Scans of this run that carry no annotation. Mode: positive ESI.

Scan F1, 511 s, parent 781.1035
mz = { 781.0948,777.2861,772.0791,631.3431,553.8850,553.3769,512.8598,482.3628,234.1709,233.1831,231.1953,214.1576,174.1535,173.1500,169.0791,117.0909,115.1123,115.0707 };
intensity = { 100,7,7,6,10,11,6,6,5,8,10,5,6,23,6,11,7,8 };

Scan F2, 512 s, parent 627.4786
mz = { 627.4720,625.9382,625.8450,625.4410,624.9359,621.4431,619.9490,619.4653,618.9518,562.3798,553.3764,542.3952,483.3554,453.8181,443.9824,291.2140,117.0879,115.0749 };
intensity = { 100,20,9,28,13,18,11,28,16,9,14,9,9,8,8,9,17,12 };

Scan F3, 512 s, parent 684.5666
mz = { 684.5602,668.5372,655.9263,630.4392,628.9874,553.8879,553.3743,535.5088,345.2911,343.9587,341.3384,331.2250,329.8298,305.1048,297.1732,291.2158,133.0972,125.0636 };
intensity = { 100,14,9,8,10,8,15,8,9,9,8,10,10,10,8,10,8,9 };

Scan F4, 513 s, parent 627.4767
mz = { 627.4727,625.9505,625.4403,624.9634,621.9343,621.4349,619.9572,619.4648,618.9637,588.8712,553.3860,485.3377,428.3543,233.1724,215.1564,173.1555,157.1201,117.0886 };
intensity = { 100,10,10,9,13,11,11,19,15,8,15,11,8,9,11,10,16,8 };

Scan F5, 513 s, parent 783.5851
mz = { 781.8975,781.5960,781.0987,780.5968,777.9407,772.0703,553.3710,365.1416,347.2794,255.1536,233.1733,231.1948,231.1596,185.1328,175.1304,173.1523,117.0924,115.1099 };
intensity = { 5,87,92,100,5,13,9,7,5,7,8,14,6,5,8,20,8,9 };

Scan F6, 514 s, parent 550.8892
mz = { 548.9268,548.4257,543.3936,542.8932,542.3895,540.9150,540.4137,539.9127,327.7615,301.2162,298.7401,272.1952,269.7174,233.1735,231.1950,173.1532,117.0899,115.1106 };
intensity = { 72,100,12,22,49,23,61,81,8,8,8,9,9,8,11,37,11,17 };

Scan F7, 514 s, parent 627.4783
mz = { 627.4767,625.9344,625.4482,624.9369,621.4286,619.4630,618.9560,554.4031,407.3113,290.7150,273.2014,262.2196,233.1762,215.1638,175.1317,166.1245,157.1216,117.0912 };
intensity = { 100,14,27,14,12,28,38,12,9,10,8,7,18,10,11,8,24,11 };

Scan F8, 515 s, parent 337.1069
mz = { 337.1044,319.2875,303.3020,201.8693,129.9871,123.9412 };
intensity = { 100,5,10,6,6,6 };

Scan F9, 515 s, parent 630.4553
mz = { 630.4517,628.4764,627.9734,627.8985,627.4723,627.0300,626.7623,621.4311,619.9590,619.4673,618.9509,406.8074,290.7226,273.1995,233.1729,215.1622,157.1196,118.0933 };
intensity = { 56,65,72,7,100,6,6,12,12,20,18,7,9,10,12,7,20,6 };

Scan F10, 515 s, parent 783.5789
mz = { 783.5731,781.5981,781.2416,781.0952,780.7496,780.5935,773.0741,772.5906,772.0743,289.2395,233.1752,231.1955,175.1292,174.1564,173.1539,117.0890,116.1155,115.1120 };
intensity = { 58,45,5,100,4,89,5,5,6,4,5,8,7,5,12,5,5,12 };

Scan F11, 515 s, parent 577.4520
mz = { 577.4461,572.4091,571.9106,571.4090,570.4377,569.9341,569.4343,568.9333,539.9088,327.7575,298.7402,289.2368,272.1944,269.7169,233.1735,231.1935,173.1540,117.0917 };
intensity = { 100,5,7,12,4,7,24,41,5,7,5,8,6,4,4,4,10,7 };

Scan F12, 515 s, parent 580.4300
mz = { 580.4256,578.4508,577.9483,577.4457,571.9166,571.4127,569.9304,569.4382,568.9299,540.9202,299.2406,298.7407,270.2179,269.7190,214.1529,173.1533,117.0917,115.1120 };
intensity = { 100,62,100,80,20,27,23,52,64,13,9,16,9,24,9,27,15,21 };

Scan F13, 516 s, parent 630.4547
mz = { 630.4551,628.5749,628.4739,628.3655,628.0891,627.9702,627.4755,621.9365,621.4319,620.4515,619.4625,618.9605,264.1808,241.1779,175.1303,157.1209,117.0909,115.0724 };
intensity = { 100,21,44,11,15,49,96,20,16,19,17,29,18,11,15,15,18,12 };

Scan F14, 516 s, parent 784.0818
mz = { 784.0762,782.1014,781.5977,781.3406,781.0953,780.5919,780.1096,772.5863,772.0892,387.2700,289.2440,233.1700,231.1946,174.1592,173.1519,159.1399,117.0908,115.1106 };
intensity = { 37,34,70,4,100,61,3,5,5,5,7,5,10,4,25,5,10,15 };

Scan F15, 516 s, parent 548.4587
mz = { 543.3976,542.8906,542.3900,541.4103,540.9133,540.4139,539.9144,535.4515,385.8079,327.7629,298.7399,291.2149,270.2253,269.7166,231.1976,175.1328,173.1530,115.1098 };
intensity = { 7,20,26,10,23,44,100,10,6,8,8,6,7,7,6,6,23,9 };

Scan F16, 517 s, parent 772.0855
mz = { 772.0810,601.4487,503.8820,425.3154,385.8037,356.7885,347.2739,335.7677,298.7299,289.2354,270.2175,233.1749,231.1918,175.1319,173.1509,159.1349,117.0886,115.1101 };
intensity = { 100,10,12,11,20,17,11,10,15,27,17,18,39,18,52,11,25,16 };

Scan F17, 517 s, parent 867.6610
mz = { 867.6547,866.1198,864.9582,864.1105,861.1617,723.3752,712.5610,429.3000,425.3974,269.8843,231.1947,227.2067,174.1568,173.1527,145.1194,117.0890,116.1119,115.1107 };
intensity = { 100,5,5,5,5,6,6,5,5,5,18,6,5,21,6,14,10,15 };

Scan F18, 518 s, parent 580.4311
mz = { 580.4263,578.4503,577.9486,577.4471,572.4114,571.9111,571.4108,570.4373,569.9345,569.4347,568.9332,298.7366,269.7178,233.1734,231.1953,173.1527,117.0894,115.1103 };
intensity = { 100,45,94,73,7,16,27,6,19,42,38,10,11,8,15,24,14,12 };

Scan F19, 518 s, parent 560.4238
mz = { 558.8922,553.9360,465.3412,407.2950,350.2578,349.2549,291.2140,289.2436,233.1736,232.2009,231.1941,204.1553,203.1589,175.1308,173.1531,117.0891,115.1104,115.0755 };
intensity = { 21,17,17,17,14,25,43,14,57,20,39,13,19,52,100,43,37,21 };

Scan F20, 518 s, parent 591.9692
mz = { 591.9633,590.3864,589.4172,589.4070,589.3818,588.9165,583.9568,583.4462,582.9472,580.3949,579.9156,569.4474,568.9362,231.1956,217.1900,173.1551,117.0881,115.1107 };
intensity = { 100,22,13,12,14,7,7,8,25,9,8,8,9,11,9,11,8,11 };

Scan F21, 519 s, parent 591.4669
mz = { 591.4619,589.8657,589.3897,588.9105,588.4109,588.0819,587.9089,584.4457,583.9489,583.4484,582.9482,580.3979,579.8953,568.9169,349.2503,231.1925,173.1516,117.0904 };
intensity = { 100,5,5,8,7,3,4,3,5,5,9,3,3,3,3,4,7,6 };

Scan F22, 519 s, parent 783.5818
mz = { 783.5745,781.5973,781.0967,780.5945,773.5806,773.0769,772.5770,772.0729,349.2565,291.2120,269.7152,234.1778,233.1741,231.1945,174.1540,173.1526,117.0900,115.1118 };
intensity = { 69,52,100,66,2,2,5,2,2,2,3,3,4,9,4,15,7,10 };

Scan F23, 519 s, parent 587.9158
mz = { 587.9128,586.1151,584.9119,583.4387,582.9507,580.8870,580.7612,579.9014,579.3992,568.9381,521.3083,309.2044,241.1992,233.1689,231.1943,173.1530,117.0918,115.1102 };
intensity = { 100,9,10,6,21,6,7,24,14,5,5,7,5,8,6,16,6,5 };

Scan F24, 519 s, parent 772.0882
mz = { 772.0791,414.8219,356.7842,347.2795,307.2485,298.7417,289.2363,278.7414,270.2171,269.7182,233.1724,232.1976,231.1939,175.1298,174.1550,173.1532,117.0907,115.1103 };
intensity = { 100,11,19,14,12,31,12,11,18,13,31,21,41,15,14,72,39,22 };

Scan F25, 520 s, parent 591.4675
mz = { 591.4640,589.4105,588.9128,588.4106,587.9125,583.9532,583.4513,582.9471,580.3970,579.9016,568.9388,289.2349,247.0454,233.1746,231.1945,173.1515,117.0891,115.1098 };
intensity = { 100,8,9,24,13,5,8,11,3,3,5,4,2,2,3,10,4,3 };

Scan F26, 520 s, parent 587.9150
mz = { 587.9124,584.4052,583.4587,582.9497,580.4145,579.9008,579.4025,579.3391,367.2406,309.2086,280.2025,269.8644,251.1623,233.1773,231.1948,173.1529,117.0912,115.1097 };
intensity = { 100,12,13,18,7,13,30,6,6,6,5,6,6,6,9,18,5,12 };

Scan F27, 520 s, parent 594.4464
mz = { 594.4413,592.9057,592.4653,591.9637,591.8885,591.4620,591.3922,590.8857,583.9540,583.4536,582.9449,569.4299,568.9283,347.2744,233.1732,231.1946,173.1516,115.1120 };
intensity = { 67,5,61,84,4,100,10,10,9,10,11,11,9,5,7,4,9,9 };

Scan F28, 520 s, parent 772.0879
mz = { 772.0797,582.4064,443.8474,385.8108,347.2716,330.2320,328.2635,327.7598,311.2105,309.2832,301.2164,298.7397,289.2369,272.2091,231.1954,173.1532,117.0902,115.1108 };
intensity = { 100,25,14,15,19,15,15,26,13,14,17,39,19,14,63,71,18,31 };

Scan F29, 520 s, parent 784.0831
mz = { 784.0758,782.0991,781.5959,781.0956,780.5933,772.5821,772.0867,582.3921,371.2411,356.7782,298.7368,234.1778,233.1718,231.1942,175.1299,173.1525,117.0907,115.1113 };
intensity = { 67,40,73,100,82,5,4,5,5,5,4,4,4,5,7,25,6,14 };

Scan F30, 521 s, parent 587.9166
mz = { 587.9124,586.1057,584.9089,584.4649,584.4064,583.4459,582.9457,580.9031,580.4052,579.9030,579.3990,289.2362,280.1853,251.1580,231.1941,173.1519,117.0897,115.1086 };
intensity = { 100,6,5,5,8,10,20,4,12,10,24,7,5,5,7,22,4,11 };

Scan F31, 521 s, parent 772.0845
mz = { 772.0819,582.4006,385.8006,356.7754,327.7619,301.2172,298.7392,290.2311,289.2362,269.7181,233.1728,231.1945,175.1328,174.1591,173.1526,117.0903,116.1152,115.1107 };
intensity = { 100,17,10,12,24,11,13,10,14,12,14,41,23,11,62,12,12,34 };

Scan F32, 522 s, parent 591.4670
mz = { 591.4617,589.8871,589.4136,588.9091,588.4139,587.9055,584.4604,583.9540,583.4467,582.9464,580.3981,579.8990,579.3929,569.9381,231.1953,173.1529,117.0908,115.1109 };
intensity = { 100,2,6,9,8,4,2,3,5,8,3,4,2,2,3,9,4,2 };

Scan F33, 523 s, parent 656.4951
mz = { 656.4935,654.9646,654.5513,654.4659,653.9615,648.4852,647.9775,619.5197,601.5167,585.3877,583.9098,583.4014,582.9054,582.3990,356.7899,339.2881,337.2696,157.1207 };
intensity = { 100,18,10,39,37,19,39,12,11,9,18,9,44,45,9,15,14,16 };

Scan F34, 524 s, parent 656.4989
mz = { 656.4962,654.9547,654.4644,653.9587,650.9669,648.4823,647.9772,583.3977,582.9023,582.4041,291.2077,259.1714,235.1577,231.1949,157.1187,148.9716,115.0728,105.0369 };
intensity = { 100,8,16,13,12,11,8,6,12,17,7,6,6,6,12,6,6,7 };

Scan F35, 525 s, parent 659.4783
mz = { 659.4738,657.5001,657.3528,657.1733,656.9940,656.4942,651.4666,648.4814,647.9813,582.4045,351.2424,319.7724,291.2147,273.2168,233.1753,211.1396,193.1381,157.1214 };
intensity = { 100,26,6,7,80,75,8,11,29,15,7,6,10,6,6,7,7,18 };

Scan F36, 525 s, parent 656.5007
mz = { 656.4919,654.9613,654.4614,653.9598,653.4894,651.4671,648.4837,647.9772,621.4134,582.9075,582.4094,579.9312,371.2300,359.9590,233.1707,216.1757,183.1013,157.1198 };
intensity = { 100,8,11,18,11,10,8,20,7,20,10,6,6,6,7,7,6,21 };

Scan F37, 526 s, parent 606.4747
mz = { 606.4670,600.9293,600.4411,598.9566,598.4592,597.9490,569.9240,569.7637,330.2370,299.2434,272.6967,270.7261,270.2235,244.1786,231.1867,173.1516,123.9344,115.1112 };
intensity = { 100,6,7,14,16,33,4,4,5,5,6,6,6,5,7,12,6,7 };

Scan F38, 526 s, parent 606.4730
mz = { 606.4682,604.4066,601.4339,600.9359,600.4324,599.4478,598.9550,598.4543,597.9491,327.7555,298.7379,289.2376,269.7156,251.1873,231.1931,173.1523,117.0880,115.1108 };
intensity = { 100,3,4,4,7,4,8,19,17,3,3,4,3,3,5,8,4,5 };

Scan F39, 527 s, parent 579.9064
mz = { 577.9470,577.4451,572.4124,571.9134,571.4084,569.9370,569.4341,568.9312,301.2158,298.7394,272.1938,270.2193,269.7163,233.1740,231.1951,173.1522,117.0897,115.1095 };
intensity = { 91,100,6,13,26,15,52,49,6,10,6,7,12,10,12,27,11,16 };

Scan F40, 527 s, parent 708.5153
mz = { 708.5096,665.4541,664.4523,663.4496,496.2652,495.2662,440.2022,439.2008,404.2567,402.2924,384.1428,383.1418,366.1354,365.1342,327.0779,294.8813,251.0419,173.1511 };
intensity = { 100,14,26,88,23,64,57,74,10,10,16,51,18,37,34,10,17,11 };

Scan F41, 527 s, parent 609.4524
mz = { 609.4446,607.4692,606.9708,606.4681,601.4365,600.9243,600.4330,599.4505,598.9614,598.4577,597.9498,272.1973,269.7185,233.1736,231.1963,173.1520,117.0909,115.1116 };
intensity = { 93,51,100,72,11,13,17,11,26,35,21,10,11,13,16,32,12,14 };

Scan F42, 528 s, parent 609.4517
mz = { 609.4476,607.4680,606.9692,606.4674,601.4327,600.4283,599.4634,598.9536,598.4569,597.9534,327.7588,301.2145,269.7163,243.1748,231.1953,173.1523,117.0896,115.1099 };
intensity = { 96,47,100,85,6,12,6,9,26,27,6,5,13,6,7,22,8,7 };

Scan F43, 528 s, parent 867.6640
mz = { 867.6556,863.6321,786.5515,429.2832,349.2630,313.1995,311.2133,234.1770,233.1699,232.1963,231.1937,189.1498,185.1282,175.1319,174.1563,173.1525,117.0908,115.1103 };
intensity = { 100,5,4,4,4,4,6,4,7,4,7,4,5,4,4,35,17,18 };

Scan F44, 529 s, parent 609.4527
mz = { 609.4464,607.4704,606.9697,606.4673,600.9360,600.4305,598.9550,598.4560,597.9540,327.7600,298.7398,269.7184,233.1719,231.1934,175.1304,173.1528,117.0902,115.1101 };
intensity = { 82,54,100,93,9,16,12,28,26,6,8,9,6,13,8,24,10,10 };

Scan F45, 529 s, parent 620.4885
mz = { 620.4827,618.4287,618.1318,617.9444,617.4770,617.4285,616.9255,612.9796,611.9722,597.9659,406.2936,385.8018,312.7503,296.2278,231.1962,173.1530,129.9892,117.0931 };
intensity = { 100,21,16,13,11,27,21,17,11,11,10,9,9,9,9,9,9,10 };

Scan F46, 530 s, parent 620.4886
mz = { 620.4823,618.9301,618.4401,617.9302,617.4330,616.9324,613.4870,612.9675,612.4678,611.9679,609.4122,598.4493,597.9549,231.1971,174.1549,173.1509,117.0906,115.1099 };
intensity = { 100,3,4,8,5,5,2,4,4,5,3,3,3,4,2,6,3,5 };

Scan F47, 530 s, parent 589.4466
mz = { 587.7470,586.9216,586.7743,586.0936,523.3848,465.3381,349.2525,291.2159,289.2352,261.2090,251.1784,233.1730,231.1952,175.1319,174.1574,173.1530,117.0883,115.1106 };
intensity = { 20,15,17,17,21,12,16,26,17,12,12,42,39,51,14,100,37,29 };

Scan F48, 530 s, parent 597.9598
mz = { 597.9531,405.3185,356.7791,327.7594,299.2392,298.7400,289.2361,272.1972,270.2190,269.7191,241.2000,233.1739,231.1938,214.1547,175.1323,173.1525,117.0898,115.1104 };
intensity = { 100,6,7,11,7,16,9,11,10,21,9,15,25,6,10,52,15,22 };

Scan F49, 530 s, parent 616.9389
mz = { 616.9311,614.4404,613.5160,613.4390,612.4672,611.9654,609.4211,608.9383,608.9099,608.4205,598.4500,597.9482,463.3588,347.2776,233.1732,173.1507,117.0913,115.1110 };
intensity = { 100,6,5,9,9,21,6,7,10,22,6,5,6,6,5,21,6,8 };

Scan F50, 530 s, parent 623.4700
mz = { 623.4613,621.4859,620.9864,620.4828,620.4108,619.9117,617.4720,613.4684,612.4753,611.9662,598.4647,597.9561,270.2331,233.1699,231.1956,173.1524,117.0897,115.1102 };
intensity = { 38,59,100,85,6,12,5,5,8,8,5,5,5,8,5,14,7,6 };

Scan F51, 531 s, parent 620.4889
mz = { 620.4832,618.4348,617.9368,617.4329,616.9324,612.9819,612.4710,611.9667,609.4202,598.4468,597.9583,289.2379,233.1693,232.1884,175.1338,173.1513,117.0908,115.1108 };
intensity = { 100,4,10,7,9,3,10,6,3,3,4,3,2,2,3,8,3,2 };

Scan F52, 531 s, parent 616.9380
mz = { 616.9315,614.4789,613.9280,613.4270,612.9243,612.4766,611.9675,609.4208,608.9195,608.4188,598.4524,583.4557,582.3997,233.1666,231.1946,173.1528,117.0909,115.1114 };
intensity = { 100,6,9,10,9,5,12,3,6,12,4,3,4,4,6,18,3,7 };

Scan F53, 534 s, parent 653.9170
mz = { 653.9100,651.9825,651.4882,619.4143,613.4329,612.9359,612.4244,611.9271,611.4258,603.5406,573.4335,496.7258,357.2999,339.2875,337.0981,173.1499,171.1396,115.0734 };
intensity = { 38,12,22,11,11,16,23,86,100,14,29,11,16,44,11,19,13,14 };

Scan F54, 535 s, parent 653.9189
mz = { 653.9102,651.9638,651.4769,639.5455,629.3962,627.9189,627.4121,612.9287,612.4231,611.9222,611.4212,603.5338,573.4302,572.4333,339.2878,337.1003,233.1677,173.1480 };
intensity = { 66,21,14,11,12,12,12,11,35,50,100,13,26,11,44,16,11,13 };

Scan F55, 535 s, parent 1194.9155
mz = { 1188.5243,1179.8765,1178.8759,1177.8840,1102.1521,988.7639,911.7473,841.7075,736.3174,684.3911,612.4183,407.2910,231.1906,173.1487,117.0898,115.1090 };
intensity = { 44,49,30,37,47,44,60,44,47,49,44,51,33,81,72,100 };

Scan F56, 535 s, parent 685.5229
mz = { 685.5137,683.9918,683.9081,683.4907,683.3857,682.9787,682.8649,681.9848,677.0059,661.4382,612.4265,611.9243,611.4177,609.4473,173.1573,157.1192,117.0899,97.0640 };
intensity = { 100,13,11,38,12,16,10,15,18,10,16,29,47,14,9,13,17,14 };

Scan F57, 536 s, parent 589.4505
mz = { 586.7630,523.3823,483.3531,465.3359,408.2962,407.2956,349.2571,291.2156,262.1930,233.1734,232.1865,231.1959,175.1311,174.1551,173.1525,117.0898,115.1100,115.0726 };
intensity = { 8,8,8,10,7,16,20,24,9,45,7,29,29,9,100,26,44,8 };

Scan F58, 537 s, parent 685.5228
mz = { 683.8917,683.4910,683.3962,682.9705,682.8759,682.3898,681.4985,678.0103,677.0001,612.4208,611.9272,611.4188,575.3860,431.2547,407.3118,273.2007,173.1463,157.1229 };
intensity = { 37,66,38,82,33,29,29,33,71,44,100,94,29,31,30,41,30,37 };

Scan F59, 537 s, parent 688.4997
mz = { 688.4901,686.5187,686.4598,686.0135,685.5137,685.4357,684.4792,677.5024,677.0027,612.9249,611.9158,611.4213,290.7236,233.1714,157.1201,117.0873,115.1068,99.0821 };
intensity = { 60,50,14,88,100,12,12,27,12,11,13,26,13,14,14,13,13,13 };

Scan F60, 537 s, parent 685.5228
mz = { 685.5167,683.9860,683.4808,683.3997,682.9836,682.5112,679.9711,677.4980,676.9935,612.9189,611.9119,611.4176,489.3019,342.9122,313.1901,233.1729,157.1221,117.0918 };
intensity = { 100,17,20,9,27,7,9,8,17,8,18,15,7,6,8,13,12,9 };

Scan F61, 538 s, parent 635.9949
mz = { 635.9880,634.0087,633.4299,627.9809,627.4765,626.9786,598.4633,365.7912,298.7345,290.2360,233.1772,231.1939,175.1361,173.1523,117.0605,115.1116,115.0754,101.0931 };
intensity = { 100,5,8,10,11,16,5,5,8,8,7,9,5,7,4,8,5,5 };

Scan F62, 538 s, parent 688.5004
mz = { 688.4976,686.5167,686.1213,686.0184,685.5129,685.4440,679.4690,676.9943,643.4244,617.4031,611.4250,494.3932,293.6977,233.1700,215.1631,197.1177,183.1335,157.1229 };
intensity = { 71,59,8,100,80,11,9,21,9,8,10,8,8,9,15,12,8,11 };

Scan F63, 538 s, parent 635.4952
mz = { 635.4889,629.9641,629.4494,627.9795,627.4683,626.9725,356.7769,327.7644,298.7391,289.2363,269.7140,233.1738,231.1974,199.1331,174.1558,173.1526,117.0889,115.1092 };
intensity = { 100,4,7,6,13,18,3,4,4,3,7,4,4,3,4,11,4,5 };

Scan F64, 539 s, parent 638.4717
mz = { 638.4691,636.4939,635.9880,635.4899,630.9535,629.9576,629.4579,628.4811,627.9755,627.4741,626.9732,298.7403,272.1946,231.1944,173.1529,159.1396,117.0899,115.1108 };
intensity = { 79,52,74,100,7,14,8,6,8,11,15,6,6,7,15,5,17,6 };

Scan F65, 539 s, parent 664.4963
mz = { 664.4967,662.8461,661.3807,660.7928,658.4542,613.9993,601.4280,447.2896,365.1398,357.2820,276.7069,271.1623,173.1497,117.0887,115.1114,115.0782,102.0650,84.8926 };
intensity = { 100,16,10,11,12,10,11,10,11,10,10,10,16,13,12,9,10,9 };

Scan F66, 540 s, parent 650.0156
mz = { 648.4340,648.3988,646.9539,646.4597,643.4461,641.4827,640.9869,611.9268,583.4218,481.8832,441.8106,338.1073,337.1039,322.8084,233.1703,227.2015,173.1550,131.1046 };
intensity = { 43,38,36,53,30,43,36,28,26,37,26,72,100,27,26,44,40,27 };

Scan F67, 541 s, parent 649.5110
mz = { 649.5065,647.9612,647.4485,646.9492,646.4562,645.9507,642.0062,640.9861,637.9642,517.3719,467.7905,337.1032,217.1782,174.1525,173.1515,157.1095,123.9388,117.0916 };
intensity = { 100,5,9,18,22,14,7,8,6,5,6,9,5,5,14,4,5,9 };

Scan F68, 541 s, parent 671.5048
mz = { 671.4991,669.9719,669.4537,668.5087,668.1263,667.9684,663.9838,663.5005,662.9948,641.4553,640.9534,640.4457,357.2781,298.7390,250.1704,231.1957,200.8702,173.1558 };
intensity = { 100,11,9,9,12,12,9,13,24,11,22,14,9,9,10,11,11,14 };

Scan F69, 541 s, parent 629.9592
mz = { 629.9555,627.9789,627.4744,626.9734,356.7842,301.2151,299.2416,298.7397,291.2147,272.1956,269.7170,243.1738,233.1744,231.1953,175.1325,173.1516,117.0906,115.1120 };
intensity = { 35,39,83,90,19,26,16,23,12,12,41,14,27,39,24,100,23,20 };

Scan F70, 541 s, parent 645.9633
mz = { 645.9538,643.4528,642.4568,642.0433,640.9943,637.4456,611.9219,611.4400,308.8703,289.6875,203.1620,175.1326,173.1560,157.1219,138.0906,117.0892,115.1123,115.0728 };
intensity = { 100,11,34,9,22,16,20,9,9,9,10,9,15,10,8,10,17,11 };

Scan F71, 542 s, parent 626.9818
mz = { 626.9745,356.7809,347.2763,328.2621,327.7596,301.2170,298.7382,289.2354,272.1959,270.2211,269.7178,241.2002,233.1727,231.1936,175.1328,173.1528,117.0887,115.1106 };
intensity = { 100,9,9,10,21,11,19,13,12,14,26,10,23,41,10,61,13,25 };

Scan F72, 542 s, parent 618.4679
mz = { 616.9363,612.9705,612.4667,608.9062,523.3810,409.3091,349.2529,291.2191,289.2384,233.1745,232.1910,231.1920,175.1329,174.1567,173.1529,117.0896,115.1105,115.0792 };
intensity = { 21,12,14,17,14,13,19,29,24,45,12,61,35,11,100,55,65,13 };

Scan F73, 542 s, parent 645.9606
mz = { 645.9526,643.4665,642.9538,642.4506,641.9385,641.4907,640.9912,638.9369,638.4397,637.9374,637.4387,627.4792,347.2798,231.1915,175.1247,173.1524,117.0913,115.1100 };
intensity = { 100,6,9,14,6,8,10,5,6,5,9,8,5,7,6,24,11,12 };

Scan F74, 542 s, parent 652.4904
mz = { 652.4835,650.5049,650.0064,649.9341,649.6732,649.5049,649.4363,648.9276,648.4322,641.9940,641.4934,640.9924,626.9766,337.0997,233.1750,231.1946,175.1292,173.1493 };
intensity = { 51,39,68,3,4,100,9,9,5,5,5,9,3,4,3,5,3,7 };

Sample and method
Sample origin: Homo sapiens
Mass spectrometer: maXis
Study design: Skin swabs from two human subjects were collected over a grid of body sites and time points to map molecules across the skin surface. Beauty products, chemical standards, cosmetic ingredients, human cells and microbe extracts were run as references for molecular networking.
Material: skin swab
Data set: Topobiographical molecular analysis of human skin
